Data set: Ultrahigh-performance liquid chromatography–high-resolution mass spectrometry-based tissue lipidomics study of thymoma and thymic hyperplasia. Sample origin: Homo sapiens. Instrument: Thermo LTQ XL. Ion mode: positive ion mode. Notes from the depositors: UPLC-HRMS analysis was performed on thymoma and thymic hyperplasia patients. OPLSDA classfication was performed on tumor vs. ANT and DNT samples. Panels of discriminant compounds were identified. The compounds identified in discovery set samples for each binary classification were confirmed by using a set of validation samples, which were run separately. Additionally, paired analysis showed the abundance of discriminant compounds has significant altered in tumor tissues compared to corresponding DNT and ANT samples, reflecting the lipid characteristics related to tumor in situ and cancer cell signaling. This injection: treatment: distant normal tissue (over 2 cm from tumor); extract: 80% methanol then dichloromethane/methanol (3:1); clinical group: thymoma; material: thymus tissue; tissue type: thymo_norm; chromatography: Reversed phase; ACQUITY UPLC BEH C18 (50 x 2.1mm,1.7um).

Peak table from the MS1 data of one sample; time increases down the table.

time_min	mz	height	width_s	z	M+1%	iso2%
15.17	251.143	8.4e3	55	-	-	-
15.17	643.632	7.1e3	52	-	-	-
15.17	808.700	6.9e3	47	1	68	-
15.17	943.697	5.9e3	8	-	-	-
15.17	167.012	5.7e3	7	-	-	-
15.17	828.643	4.6e3	7	-	-	-
15.17	941.776	4.0e3	7	-	-	-
15.17	416.371	3.9e3	10	-	-	-
15.17	114.054	3.7e3	17	-	-	-
15.17	331.339	3.4e3	13	-	-	-
15.19	802.629	2.1e4	7	1	47	-
15.19	650.643	1.8e4	9	1	41	-
15.19	768.669	1.3e4	12	-	-	-
15.19	953.736	8.9e3	14	1	71	-
15.19	797.703	5.8e3	10	-	-	-
15.19	102.531	5.7e3	4	-	-	-
15.19	1008.820	5.4e3	24	1	88	-
15.19	111.055	4.1e3	14	-	-	-
15.19	105.646	3.7e3	6	-	-	-
15.19	969.734	3.5e3	15	-	-	-
15.20	906.258	5.3e4	6	1	73	55
15.20	794.685	3.2e4	11	1	56	-
15.20	980.789	2.0e4	7	-	-	-
15.20	915.702	6.8e3	15	1	69	-
15.20	124.039	6.1e3	33	-	-	-
15.20	223.148	5.6e3	127	-	-	-
15.20	969.713	4.3e3	7	1	98	-
15.20	935.287	4.3e3	5	-	-	-
15.20	824.695	4.1e3	10	-	-	-
15.22	852.727	2.4e4	11	1	65	-
15.22	927.722	9.5e3	12	-	-	-
15.22	962.836	7.9e3	8	-	-	-
15.22	599.578	7.6e3	21	-	-	-
15.22	565.564	3.8e3	15	-	-	-
15.24	812.696	5.6e4	7	1	42	13
15.24	596.596	3.2e4	61	-	-	-
15.24	822.716	2.4e4	9	1	53	-
15.24	769.672	7.8e3	15	-	-	-
15.24	834.677	5.4e3	4	-	-	-
15.24	532.543	4.3e3	9	-	-	-
15.24	104.114	4.0e3	10	-	-	-
15.24	125.070	3.8e3	13	-	-	-
15.25	620.632	1.2e4	6	1	51	-
15.25	936.807	1.2e4	10	-	-	-
15.25	883.699	9.4e3	9	1	79	-
15.25	848.733	6.0e3	28	-	-	-
15.25	100.075	4.8e3	53	-	-	-
15.25	117.102	3.4e3	10	-	-	-
15.27	904.810	9.6e3	3	-	-	-
15.27	761.646	4.9e3	43	-	-	-
15.27	946.800	4.7e3	7	-	-	-
15.27	139.122	3.9e3	49	-	-	-
15.27	194.060	3.7e3	18	-	-	-
15.27	925.772	3.6e3	7	-	-	-
15.27	642.565	3.2e3	11	-	-	-
15.29	926.691	1.5e4	13	1	41	-
15.29	874.652	1.1e4	7	1	56	-
15.29	1002.829	5.2e3	61	-	-	-
15.29	118.122	3.6e3	11	-	-	-
15.30	103.756	4.7e4	11	-	-	-
15.30	100.754	2.3e4	9	-	-	-
15.30	1018.826	9.2e3	23	1	66	-
15.30	930.699	7.7e3	6	-	-	-
15.30	972.813	6.7e3	14	1	86	-
15.30	931.840	6.2e3	8	-	-	-
15.30	958.873	5.3e3	6	-	-	-
15.30	429.252	5.1e3	9	-	-	-
15.30	899.672	4.4e3	14	-	-	-
15.30	814.689	4.3e3	15	-	-	-
15.30	930.675	4.0e3	10	-	-	-
15.30	233.200	3.8e3	8	-	-	-
15.32	951.702	4.9e4	10	1	57	24
15.32	106.759	1.4e4	5	-	-	-
15.32	794.612	5.5e3	25	-	-	-
15.32	232.697	4.6e3	7	-	-	-
15.33	106.647	6.2e4	10	-	-	-
15.33	925.688	3.5e4	11	-	-	-
15.33	790.389	1.5e4	7	1	51	90
15.33	198.658	9.4e3	11	-	-	-
15.33	880.743	8.4e3	12	-	-	-
15.33	981.790	8.3e3	22	-	-	-
15.33	972.822	8.1e3	19	1	71	-
15.33	906.797	7.5e3	11	-	-	-
15.33	531.349	5.7e3	26	-	-	-
15.33	982.781	4.5e3	6	-	-	-
15.33	986.797	4.1e3	8	-	-	-
15.33	794.382	3.8e3	5	-	-	-
15.33	560.574	3.6e3	7	-	-	-
15.33	226.193	3.6e3	7	-	-	-
15.33	988.836	3.4e3	5	-	-	-
15.35	196.771	1.5e4	25	-	-	-
15.35	904.733	1.2e4	14	1	58	-
15.35	904.817	9.5e3	10	-	-	-
15.35	904.716	9.1e3	14	1	79	-
15.35	904.698	6.8e3	6	-	-	-
15.35	905.803	6.8e3	14	-	-	-
15.35	696.612	5.7e3	17	-	-	-
15.35	813.682	5.6e3	11	-	-	-
15.35	416.372	3.8e3	9	-	-	-
15.35	995.866	3.4e3	4	-	-	-
